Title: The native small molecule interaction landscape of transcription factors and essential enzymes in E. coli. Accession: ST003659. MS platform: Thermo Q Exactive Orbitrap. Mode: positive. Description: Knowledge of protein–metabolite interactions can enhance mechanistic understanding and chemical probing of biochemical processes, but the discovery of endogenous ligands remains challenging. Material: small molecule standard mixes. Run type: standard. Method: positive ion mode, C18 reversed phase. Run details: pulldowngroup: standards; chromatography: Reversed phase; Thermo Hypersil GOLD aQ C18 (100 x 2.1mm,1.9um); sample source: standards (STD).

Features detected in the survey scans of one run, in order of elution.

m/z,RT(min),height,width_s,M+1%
300.061,5.39,2.8e4,7,-
311.295,5.41,1.6e5,9,21
323.220,5.41,7.7e4,29,-
881.114,5.41,6.5e4,4,-
443.241,5.41,6.1e4,4,-
421.259,5.41,5.6e4,8,-
283.226,5.41,4.0e4,102,-
423.273,5.41,3.9e4,17,-
356.070,5.41,3.4e4,14,-
383.279,5.41,3.3e4,21,-
794.433,5.43,1.7e5,6,46
333.277,5.43,4.8e4,12,-
307.225,5.43,4.8e4,86,-
799.388,5.43,4.0e4,4,-
269.230,5.43,3.0e4,51,-
331.225,5.43,2.8e4,4,-
266.256,5.43,2.7e4,14,-
323.257,5.45,1.2e5,17,18
361.237,5.45,4.3e4,6,-
401.232,5.45,3.0e4,13,-
285.225,5.45,2.6e4,36,-
225.043,5.46,2.9e5,7,-
335.096,5.46,2.2e5,6,21
241.038,5.46,1.3e5,7,-
227.022,5.46,1.2e5,7,-
239.059,5.46,1.1e5,8,-
224.063,5.46,1.0e5,6,-
399.215,5.46,7.4e4,6,-
225.061,5.46,6.8e4,7,-
238.078,5.46,5.5e4,8,-
239.076,5.46,4.5e4,7,-
275.186,5.46,3.3e4,9,-
377.233,5.46,2.6e4,4,-
251.047,5.48,2.8e5,6,-
459.272,5.48,7.9e4,6,-
529.176,5.48,6.4e4,8,-
450.322,5.50,1.6e5,4,-
422.290,5.50,1.2e5,6,-
452.338,5.50,6.9e4,14,-
634.453,5.50,5.9e4,6,-
